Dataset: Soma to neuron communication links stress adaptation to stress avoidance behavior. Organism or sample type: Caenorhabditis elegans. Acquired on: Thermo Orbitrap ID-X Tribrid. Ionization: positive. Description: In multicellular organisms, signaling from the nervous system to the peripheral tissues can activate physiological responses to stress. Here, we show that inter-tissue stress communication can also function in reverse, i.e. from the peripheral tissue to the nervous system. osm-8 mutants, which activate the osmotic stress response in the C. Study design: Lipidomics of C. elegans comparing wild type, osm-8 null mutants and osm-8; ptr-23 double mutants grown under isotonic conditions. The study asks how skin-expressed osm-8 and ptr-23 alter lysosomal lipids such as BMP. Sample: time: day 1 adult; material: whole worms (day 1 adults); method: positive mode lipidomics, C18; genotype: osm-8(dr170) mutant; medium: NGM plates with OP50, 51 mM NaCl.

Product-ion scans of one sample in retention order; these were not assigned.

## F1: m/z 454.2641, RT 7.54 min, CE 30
73.5735 (0.818) / 123.9770 (1.000) / 129.5850 (0.996) / 132.3430 (0.840) / 135.9704 (0.845)

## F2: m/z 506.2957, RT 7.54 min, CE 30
59.0605 (0.520) / 88.1120 (1.000) / 97.0645 (0.476) / 99.0431 (0.450) / 200.2167 (0.386) /
207.7760 (0.342) / 223.8616 (0.346)

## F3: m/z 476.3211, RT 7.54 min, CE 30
59.0603 (0.769) / 60.9077 (0.468) / 74.0963 (0.612) / 88.1122 (1.000) / 99.0442 (0.810)

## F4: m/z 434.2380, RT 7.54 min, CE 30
59.0601 (0.417) / 74.0961 (0.634) / 87.1111 (0.312) / 88.1120 (1.000) / 96.8949 (0.355) /
97.0644 (0.332) / 265.9531 (0.372)

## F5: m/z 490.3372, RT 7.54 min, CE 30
59.0606 (0.695) / 69.9538 (0.481) / 88.1120 (1.000) / 159.6461 (0.438) / 412.5874 (0.431)

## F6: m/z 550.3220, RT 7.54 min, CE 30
61.8182 (0.720) / 62.6229 (0.749) / 75.2989 (0.834) / 126.2335 (0.837) / 183.5872 (0.781) /
221.3605 (0.840) / 257.0248 (0.934) / 265.7047 (1.000) / 438.0951 (0.859)

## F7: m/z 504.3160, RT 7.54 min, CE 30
72.9354 (0.331) / 83.8966 (0.294) / 88.1119 (1.000) / 102.1272 (0.321) / 149.9422 (0.291) /
205.9778 (0.308) / 300.9052 (0.279) / 338.1620 (0.283) / 454.5255 (0.336)

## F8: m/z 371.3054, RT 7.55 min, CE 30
62.8717 (0.085) / 66.8119 (0.089) / 74.1459 (0.094) / 88.1118 (0.168) / 129.0547 (0.160) /
133.0757 (1.000) / 143.3575 (0.086)

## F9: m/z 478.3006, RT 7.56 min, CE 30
63.4277 (0.114) / 88.1118 (1.000) / 91.3312 (0.128) / 97.0648 (0.160) / 174.4429 (0.111)

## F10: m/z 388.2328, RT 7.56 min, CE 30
88.1118 (1.000) / 120.0167 (0.199) / 161.7966 (0.224) / 333.8671 (0.225)

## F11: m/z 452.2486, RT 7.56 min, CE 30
76.2031 (0.769) / 102.3297 (0.785) / 133.0858 (1.000) / 216.0617 (0.758)

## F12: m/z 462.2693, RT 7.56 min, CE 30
78.8706 (0.352) / 88.1119 (1.000) / 99.0440 (0.587) / 102.1272 (0.367)

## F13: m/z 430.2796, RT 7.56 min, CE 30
88.1120 (1.000) / 95.0505 (0.348) / 154.0408 (0.342) / 395.4018 (0.411)

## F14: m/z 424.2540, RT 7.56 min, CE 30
64.0779 (0.807) / 88.1123 (0.932) / 156.9625 (0.842) / 333.1476 (1.000)

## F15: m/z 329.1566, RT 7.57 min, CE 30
70.8279 (0.755) / 71.6808 (1.000) / 89.1087 (0.860) / 89.2103 (0.879) / 173.5993 (0.959)

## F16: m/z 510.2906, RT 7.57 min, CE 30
80.0152 (0.957) / 88.9248 (0.946) / 91.7242 (0.944) / 123.0802 (1.000) / 147.2019 (0.962) /
269.5471 (0.953)

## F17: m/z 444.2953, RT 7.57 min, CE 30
61.8601 (0.392) / 88.1122 (1.000) / 89.6759 (0.394) / 102.1277 (0.477) / 117.4856 (0.442) /
134.6909 (0.378) / 327.9193 (0.370)

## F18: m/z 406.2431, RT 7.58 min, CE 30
88.1117 (1.000) / 97.0652 (0.906) / 116.9964 (0.659) / 208.9745 (0.731) / 377.9169 (0.694) /
403.2509 (0.798)

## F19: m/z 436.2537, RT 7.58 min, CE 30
71.0855 (0.201) / 149.0231 (1.000) / 167.0335 (0.330) / 267.9372 (0.159)

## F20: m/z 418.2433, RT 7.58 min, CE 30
68.5187 (0.590) / 88.1119 (1.000) / 115.3692 (0.581) / 119.8705 (0.525) / 133.7893 (0.566)

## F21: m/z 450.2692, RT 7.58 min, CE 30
59.0604 (0.367) / 60.0807 (0.385) / 88.1120 (1.000) / 433.0771 (0.393)

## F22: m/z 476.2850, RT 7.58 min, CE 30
59.0602 (0.806) / 62.0634 (0.675) / 88.1114 (0.926) / 97.0639 (1.000) / 144.0777 (0.743) /
156.0760 (0.719) / 441.2727 (0.763)

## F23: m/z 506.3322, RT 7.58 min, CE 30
59.0605 (0.459) / 74.0963 (0.642) / 88.1122 (1.000) / 137.1365 (0.390)

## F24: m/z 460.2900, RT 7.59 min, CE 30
88.1118 (0.811) / 119.0852 (0.432) / 159.0655 (1.000) / 230.1465 (0.295) / 354.0847 (0.342) /
383.3155 (0.387)

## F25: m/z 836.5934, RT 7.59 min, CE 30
144.8613 (0.022) / 184.0730 (1.000) / 264.9553 (0.020)

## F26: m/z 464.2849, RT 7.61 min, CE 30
74.0962 (1.000) / 99.0432 (0.804) / 333.0243 (0.614) / 347.1374 (0.645)

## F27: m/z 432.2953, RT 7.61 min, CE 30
59.0603 (0.427) / 88.1114 (1.000) / 126.9430 (0.438) / 295.2540 (0.426)

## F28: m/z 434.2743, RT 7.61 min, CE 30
53.5702 (0.421) / 55.0888 (0.409) / 74.0960 (0.437) / 83.5250 (0.367) / 88.1122 (1.000) /
177.3487 (0.403) / 241.5427 (0.400) / 336.6128 (0.401) / 343.1955 (0.545)

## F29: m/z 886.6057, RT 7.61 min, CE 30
119.0855 (0.058) / 184.0731 (1.000) / 828.5579 (0.035)

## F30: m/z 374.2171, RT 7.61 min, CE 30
60.8885 (0.570) / 74.0967 (0.448) / 88.1119 (1.000) / 123.1171 (0.523)

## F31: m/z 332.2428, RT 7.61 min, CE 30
78.8723 (0.779) / 88.1120 (0.973) / 142.9779 (0.867) / 169.0862 (1.000) / 273.0222 (0.904)

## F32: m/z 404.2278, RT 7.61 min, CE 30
50.7986 (0.495) / 61.1594 (0.579) / 66.1139 (0.574) / 72.6973 (0.594) / 76.9174 (0.552) /
88.1118 (1.000) / 119.1685 (0.615) / 127.7178 (0.622) / 128.5043 (0.549) / 201.7967 (0.549)

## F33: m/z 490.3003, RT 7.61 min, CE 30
66.9058 (0.340) / 75.9515 (0.344) / 88.1121 (1.000) / 211.0354 (0.341)

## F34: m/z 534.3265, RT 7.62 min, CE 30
59.0603 (0.962) / 59.1630 (0.711) / 59.8212 (0.607) / 60.7488 (0.632) / 88.1120 (1.000) /
146.7545 (0.668) / 195.4052 (0.743) / 224.5673 (0.716)

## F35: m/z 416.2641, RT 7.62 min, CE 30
51.5221 (0.447) / 52.4104 (0.413) / 53.2518 (0.439) / 60.5990 (0.452) / 60.8581 (0.499) /
88.1114 (1.000) / 129.3321 (0.541) / 166.5764 (0.431) / 355.9706 (0.491)

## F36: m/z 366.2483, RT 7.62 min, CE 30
134.9815 (0.295) / 211.2518 (0.285) / 284.2948 (1.000)

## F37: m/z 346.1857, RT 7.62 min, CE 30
71.9320 (0.727) / 74.0966 (0.708) / 88.1122 (0.821) / 123.0800 (1.000) / 202.7600 (0.835)

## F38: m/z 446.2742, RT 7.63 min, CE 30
53.0157 (0.310) / 79.9637 (0.362) / 88.1120 (1.000) / 126.0484 (0.329) / 134.8864 (0.314)

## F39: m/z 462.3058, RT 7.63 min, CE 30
53.4027 (0.407) / 72.4115 (0.447) / 88.1122 (1.000) / 102.1276 (0.530) / 164.7217 (0.487) /
174.4839 (0.489) / 285.6532 (0.479) / 409.6361 (0.457)

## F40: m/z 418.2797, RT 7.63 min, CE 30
67.8882 (0.759) / 88.1118 (1.000) / 92.1968 (0.582) / 96.4342 (0.762) / 97.6458 (0.710) /
103.7304 (0.724) / 185.6739 (0.678) / 276.5000 (0.699) / 301.7475 (0.623)

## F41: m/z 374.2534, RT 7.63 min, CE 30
74.0964 (0.529) / 88.1120 (1.000) / 144.0127 (0.305) / 310.3575 (0.325)

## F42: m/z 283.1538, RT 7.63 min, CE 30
101.1008 (0.734) / 115.0764 (0.903) / 184.2253 (0.813) / 283.1518 (1.000)

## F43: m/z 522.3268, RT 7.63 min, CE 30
88.1117 (1.000) / 119.1240 (0.729) / 123.0800 (0.814) / 166.8216 (0.699) / 277.1591 (0.808) /
504.4588 (0.771) / 515.2584 (0.888)

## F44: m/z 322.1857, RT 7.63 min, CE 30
55.0444 (0.908) / 65.8957 (0.870) / 70.8911 (0.849) / 93.8916 (0.954) / 138.9766 (0.924) /
201.0777 (1.000) / 248.7812 (0.859) / 267.1790 (0.851) / 305.0787 (0.913) / 305.8833 (0.924)

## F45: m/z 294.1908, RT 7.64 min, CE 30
55.6505 (0.949) / 57.6955 (0.969) / 95.5017 (0.944) / 117.2808 (1.000) / 223.0356 (0.927)

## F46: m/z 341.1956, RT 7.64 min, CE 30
76.5836 (1.000) / 83.9296 (0.804) / 100.2553 (0.724) / 127.2475 (0.829) / 137.6275 (0.822)

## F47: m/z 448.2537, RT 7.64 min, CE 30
87.9341 (0.291) / 88.1118 (1.000) / 112.9909 (0.291) / 123.0807 (0.305) / 200.7859 (0.310) /
247.1524 (0.278) / 301.6911 (0.226) / 344.7090 (0.266)

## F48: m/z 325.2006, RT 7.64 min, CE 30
52.8048 (0.799) / 72.0448 (0.879) / 74.7699 (0.877) / 81.1258 (0.907) / 106.1633 (0.872) /
117.9850 (1.000) / 295.5095 (0.815)

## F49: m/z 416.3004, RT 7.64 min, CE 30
63.2378 (0.491) / 88.1120 (1.000) / 96.1648 (0.438) / 119.0849 (0.516) / 123.1882 (0.398) /
131.4337 (0.392) / 165.5591 (0.414)

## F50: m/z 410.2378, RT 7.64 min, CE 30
53.3609 (0.861) / 62.7947 (0.893) / 149.7627 (0.881) / 235.4735 (0.941) / 263.1273 (1.000)

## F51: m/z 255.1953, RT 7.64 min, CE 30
51.3351 (0.582) / 60.7511 (0.591) / 75.4841 (0.593) / 80.7717 (0.613) / 83.2350 (0.727) /
119.6055 (0.729) / 141.7590 (0.579) / 195.1377 (1.000)

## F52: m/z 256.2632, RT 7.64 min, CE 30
100.9592 (0.163) / 223.8812 (0.150) / 239.1311 (0.209) / 256.2623 (1.000)

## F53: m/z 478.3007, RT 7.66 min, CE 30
57.8320 (0.273) / 64.2361 (0.318) / 87.1239 (0.229) / 88.1118 (1.000) / 112.3966 (0.223) /
276.8124 (0.283) / 338.4971 (0.267)

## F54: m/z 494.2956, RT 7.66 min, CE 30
59.0689 (0.976) / 72.9825 (0.912) / 74.8740 (1.000) / 193.9823 (0.958) / 409.2088 (0.927) /
419.8147 (0.900)

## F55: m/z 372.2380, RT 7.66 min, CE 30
53.0634 (0.249) / 88.1120 (1.000) / 111.0456 (0.260) / 130.1978 (0.241) / 151.6032 (0.264)

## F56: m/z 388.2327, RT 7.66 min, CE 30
54.3583 (0.184) / 59.5683 (0.174) / 74.3652 (0.170) / 83.2634 (0.163) / 88.1120 (1.000) /
96.5391 (0.171) / 145.0605 (0.185) / 206.3378 (0.179)

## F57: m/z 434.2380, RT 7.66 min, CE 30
57.0306 (0.358) / 74.0962 (0.354) / 88.1119 (1.000) / 182.0003 (0.299) / 341.1752 (0.358) /
343.1898 (0.359)

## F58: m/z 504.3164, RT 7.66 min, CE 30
54.8060 (0.517) / 75.8419 (0.503) / 87.2774 (0.500) / 88.1121 (1.000) / 114.0612 (0.550) /
159.9182 (0.502) / 180.4034 (0.670)

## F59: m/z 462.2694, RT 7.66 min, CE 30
88.1120 (1.000) / 102.1275 (0.736) / 219.7603 (0.532) / 369.8796 (0.509) / 439.8417 (0.463)

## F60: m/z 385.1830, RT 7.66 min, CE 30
51.9203 (0.426) / 88.1120 (0.597) / 97.0647 (1.000) / 109.0647 (0.617) / 123.0806 (0.523) /
211.1267 (0.492) / 313.9056 (0.518) / 354.3186 (0.491)

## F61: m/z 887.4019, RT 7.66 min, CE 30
184.0731 (1.000) / 185.0768 (0.051) / 828.5494 (0.030) / 829.5544 (0.022)

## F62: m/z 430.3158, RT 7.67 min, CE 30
53.7115 (0.607) / 60.5829 (0.586) / 88.1121 (1.000) / 102.1269 (0.621) / 146.4025 (0.606) /
151.0262 (0.493)

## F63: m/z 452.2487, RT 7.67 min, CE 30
64.0670 (1.000) / 88.0782 (0.882) / 138.8254 (0.804) / 239.1464 (0.946)

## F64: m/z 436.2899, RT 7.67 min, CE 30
54.8919 (0.168) / 79.0348 (0.154) / 140.9565 (0.163) / 149.0235 (1.000) / 167.0329 (0.203)

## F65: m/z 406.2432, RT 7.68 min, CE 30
73.0991 (0.804) / 88.1122 (1.000) / 104.5146 (0.804) / 110.7820 (0.784) / 117.2227 (0.731) /
119.7135 (0.742) / 155.7666 (0.788)

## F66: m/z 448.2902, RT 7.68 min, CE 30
59.8552 (0.444) / 78.9638 (0.399) / 86.8900 (0.377) / 88.1119 (1.000) / 119.2602 (0.413)

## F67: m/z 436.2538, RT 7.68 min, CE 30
149.0235 (1.000) / 167.0320 (0.225) / 178.8296 (0.190) / 213.1011 (0.206) / 220.8488 (0.189)

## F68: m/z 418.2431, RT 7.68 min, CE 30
52.9193 (1.000) / 59.0603 (0.916) / 172.1044 (0.882) / 200.0224 (0.890)

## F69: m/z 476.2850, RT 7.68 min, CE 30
218.8059 (0.710) / 327.4898 (0.763) / 333.8376 (1.000) / 419.8777 (0.816)

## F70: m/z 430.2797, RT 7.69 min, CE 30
58.8914 (0.474) / 59.7120 (0.442) / 64.2056 (0.443) / 88.1116 (1.000) / 111.2721 (0.449)

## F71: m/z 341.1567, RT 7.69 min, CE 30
59.0173 (0.740) / 68.9903 (0.852) / 97.0644 (0.715) / 107.0659 (0.823) / 341.1544 (1.000)

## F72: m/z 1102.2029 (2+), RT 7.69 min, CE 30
166.1593 (0.265) / 184.1703 (0.199) / 285.1826 (0.096) / 367.2570 (0.084) / 1083.7231 (0.656) /
1084.2091 (1.000) / 1084.6968 (0.513) / 1085.2186 (0.104) / 2001.2596 (0.129) / 2002.2288 (0.082)

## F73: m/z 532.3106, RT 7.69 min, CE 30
68.1414 (0.984) / 93.7561 (0.880) / 146.6557 (1.000) / 164.7816 (0.885) / 187.8524 (0.831)

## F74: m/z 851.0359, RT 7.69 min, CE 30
91.0539 (0.028) / 119.0851 (0.030) / 146.9815 (0.587) / 487.2224 (0.025) / 489.2360 (0.026) /
645.4886 (0.038) / 667.4691 (1.000) / 668.4723 (0.470) / 791.4609 (0.161) / 792.4645 (0.098)

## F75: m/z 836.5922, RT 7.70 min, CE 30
124.9991 (0.026) / 169.1164 (0.022) / 182.0889 (0.025) / 184.0518 (0.034) / 184.0730 (1.000) /
653.5101 (0.035)

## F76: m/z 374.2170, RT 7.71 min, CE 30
63.2123 (0.386) / 88.1119 (1.000) / 123.9363 (0.402)

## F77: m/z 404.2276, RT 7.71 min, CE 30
50.9593 (0.333) / 88.1119 (1.000) / 159.0647 (0.336) / 233.1421 (0.372) / 249.2554 (0.383)

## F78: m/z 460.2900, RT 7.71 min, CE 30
78.9606 (0.333) / 79.9142 (0.394) / 81.9221 (0.370) / 88.1116 (0.489) / 102.1277 (0.572) /
119.0850 (0.537) / 159.0654 (1.000) / 308.0808 (0.364) / 383.3157 (0.753)

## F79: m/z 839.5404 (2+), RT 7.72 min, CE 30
184.0729 (1.000) / 185.0768 (0.108) / 302.1978 (0.069) / 441.8426 (0.061) / 459.5393 (0.058) /
650.5292 (0.083) / 656.4761 (0.180) / 667.4761 (0.092) / 780.4538 (0.077) / 791.4719 (0.073)

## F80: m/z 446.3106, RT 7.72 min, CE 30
56.2105 (0.398) / 71.1200 (0.288) / 71.4096 (0.291) / 88.1119 (1.000) / 141.9322 (0.298) /
144.5024 (0.319)

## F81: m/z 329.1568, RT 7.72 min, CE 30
181.2672 (0.894) / 278.9761 (0.906) / 286.2475 (0.913) / 329.1570 (1.000)

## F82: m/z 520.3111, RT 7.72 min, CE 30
88.1119 (1.000) / 150.0842 (0.603) / 291.6914 (0.730) / 312.2258 (0.673)

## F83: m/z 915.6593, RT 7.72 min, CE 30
170.0438 (0.832) / 184.0730 (1.000) / 249.1081 (0.871)

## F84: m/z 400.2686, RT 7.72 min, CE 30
59.2849 (0.572) / 80.6696 (0.681) / 88.1121 (1.000) / 102.1277 (0.910) / 106.8305 (0.618) /
209.9229 (0.727)

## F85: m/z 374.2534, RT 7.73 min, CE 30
59.0605 (0.676) / 74.0963 (0.635) / 88.1119 (1.000) / 143.8551 (0.397)

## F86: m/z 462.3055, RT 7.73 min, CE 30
88.1120 (1.000) / 102.1275 (0.536) / 366.1526 (0.263) / 420.4567 (0.285)

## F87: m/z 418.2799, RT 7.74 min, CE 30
59.0603 (0.641) / 62.0330 (0.479) / 74.0964 (0.582) / 88.1115 (1.000) / 90.9867 (0.443) /
97.0647 (0.528) / 98.9109 (0.448) / 102.1279 (0.622) / 169.0866 (0.535) / 303.2374 (0.473)

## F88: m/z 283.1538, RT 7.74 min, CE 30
58.0364 (0.730) / 235.2407 (0.821) / 241.2498 (0.721) / 272.9642 (0.674) / 283.1501 (1.000)

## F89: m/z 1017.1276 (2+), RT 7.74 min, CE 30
166.1592 (0.415) / 202.1064 (0.110) / 216.1233 (0.289) / 367.2588 (0.134) / 608.9055 (0.144) /
999.1381 (1.000) / 999.6387 (0.869) / 1000.1517 (0.217) / 1832.1327 (0.243) / 1833.1285 (0.216)

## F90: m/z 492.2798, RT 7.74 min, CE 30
74.0962 (0.365) / 88.1122 (0.504) / 102.1276 (1.000) / 195.1158 (0.323)

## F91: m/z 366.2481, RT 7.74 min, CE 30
51.9801 (0.742) / 114.7311 (0.739) / 149.3061 (0.781) / 224.5095 (0.781) / 284.2938 (1.000)

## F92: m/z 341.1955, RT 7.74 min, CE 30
59.6001 (0.876) / 82.1259 (0.911) / 107.8036 (0.930) / 123.0813 (0.966) / 193.5739 (1.000)

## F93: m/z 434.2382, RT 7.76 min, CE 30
59.0603 (0.312) / 74.0965 (0.459) / 88.1120 (1.000) / 99.0437 (0.435) / 243.0677 (0.314)

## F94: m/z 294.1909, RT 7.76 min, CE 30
51.7455 (0.804) / 57.7209 (0.736) / 82.5989 (0.777) / 93.5608 (0.906) / 141.4742 (0.838) /
187.7049 (0.814) / 239.3650 (1.000)

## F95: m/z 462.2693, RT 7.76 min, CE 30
66.9313 (0.256) / 74.0877 (0.305) / 88.1119 (1.000) / 99.0442 (0.304) / 102.1276 (0.738) /
407.7838 (0.315) / 428.1122 (0.271)

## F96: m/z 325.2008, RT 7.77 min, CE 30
81.9936 (0.991) / 107.8461 (0.911) / 113.1389 (0.976) / 113.9851 (0.906) / 144.1738 (0.924) /
163.1562 (0.897) / 179.7989 (0.891) / 197.2305 (0.897) / 285.8895 (0.893) / 294.8753 (1.000)

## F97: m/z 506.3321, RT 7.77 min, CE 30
57.9409 (0.275) / 59.0603 (0.386) / 88.1122 (1.000) / 97.0643 (0.361) / 111.0797 (0.251) /
432.1380 (0.264)

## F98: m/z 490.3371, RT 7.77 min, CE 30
59.0602 (0.730) / 74.0963 (0.404) / 88.1119 (1.000) / 139.9694 (0.376) / 198.0815 (0.381)

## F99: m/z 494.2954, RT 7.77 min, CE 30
59.0606 (0.997) / 97.0642 (0.944) / 102.1275 (0.955) / 137.0988 (0.904) / 138.0412 (0.824) /
390.3671 (1.000) / 425.6575 (0.848)

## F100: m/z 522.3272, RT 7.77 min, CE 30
56.0464 (0.420) / 88.1118 (1.000) / 97.0654 (0.529) / 99.0441 (0.639) / 111.1174 (0.432) /
125.9045 (0.443) / 153.0749 (0.425) / 204.0722 (0.486) / 254.9446 (0.428)

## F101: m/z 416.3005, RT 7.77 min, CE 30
88.1119 (1.000) / 97.9475 (0.298) / 179.9600 (0.299) / 224.0197 (0.290)

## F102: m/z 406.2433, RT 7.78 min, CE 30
88.1119 (1.000) / 102.1271 (0.779) / 133.9729 (0.751) / 229.1364 (0.723) / 250.2817 (0.878) /
386.0976 (0.714)

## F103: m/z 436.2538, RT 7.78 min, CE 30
54.0642 (0.109) / 71.0854 (0.178) / 149.0231 (1.000) / 153.0336 (0.096) / 167.0329 (0.196)

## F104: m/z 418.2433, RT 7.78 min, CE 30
53.0920 (0.288) / 54.3770 (0.354) / 54.8148 (0.381) / 68.2657 (0.309) / 88.1120 (1.000) /
102.1285 (0.325) / 213.6497 (0.315) / 288.2512 (0.370)

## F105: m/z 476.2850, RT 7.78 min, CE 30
59.0602 (0.423) / 74.0962 (0.356) / 88.1120 (1.000) / 115.0209 (0.324)

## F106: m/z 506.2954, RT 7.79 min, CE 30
57.5419 (0.191) / 59.2275 (0.173) / 61.8472 (0.203) / 66.5467 (0.193) / 66.6184 (0.176) /
76.0329 (0.201) / 88.1119 (1.000) / 144.3793 (0.233) / 314.3091 (0.198)

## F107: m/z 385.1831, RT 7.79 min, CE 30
64.8881 (0.465) / 88.1120 (0.646) / 97.0648 (0.854) / 109.0647 (1.000) / 123.9201 (0.480)

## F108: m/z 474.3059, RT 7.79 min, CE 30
88.1121 (1.000) / 157.1080 (0.254) / 278.3313 (0.269) / 428.0955 (0.259)

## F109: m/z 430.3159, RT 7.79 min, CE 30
88.1120 (1.000) / 109.0992 (0.261) / 221.7295 (0.208)

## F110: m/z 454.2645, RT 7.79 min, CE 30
88.1115 (1.000) / 95.0168 (0.598) / 95.0264 (0.503) / 100.0363 (0.569) / 138.9379 (0.526) /
147.1634 (0.569) / 186.9664 (0.555) / 309.1434 (0.606)

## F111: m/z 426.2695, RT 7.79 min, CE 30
88.1124 (1.000) / 102.1283 (0.640) / 190.8016 (0.415) / 224.2474 (0.420)

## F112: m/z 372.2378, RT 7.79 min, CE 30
86.9494 (0.267) / 88.1119 (1.000) / 126.1062 (0.253) / 330.3852 (0.270)

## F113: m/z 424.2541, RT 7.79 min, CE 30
54.5840 (1.000) / 108.1321 (0.784) / 113.2858 (0.826) / 158.7873 (0.984) / 167.8066 (0.878) /
188.8335 (0.905)

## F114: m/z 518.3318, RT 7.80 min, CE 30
59.0603 (0.444) / 75.9335 (0.394) / 88.1119 (1.000) / 102.1277 (0.521) / 122.1041 (0.382) /
123.0768 (0.391) / 155.0879 (0.398) / 225.0874 (0.412) / 424.9207 (0.491)

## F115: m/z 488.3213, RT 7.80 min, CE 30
71.4486 (0.255) / 79.1916 (0.306) / 88.1120 (1.000) / 115.1485 (0.371)

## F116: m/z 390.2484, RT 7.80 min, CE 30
66.8500 (0.074) / 88.1120 (0.240) / 149.0232 (1.000) / 179.5330 (0.091)

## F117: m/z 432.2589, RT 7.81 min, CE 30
88.1120 (1.000) / 99.0429 (0.197) / 99.0800 (0.175) / 119.0854 (0.180)

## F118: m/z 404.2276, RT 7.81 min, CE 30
80.0181 (0.251) / 88.1119 (1.000) / 114.9600 (0.224) / 336.2964 (0.241)
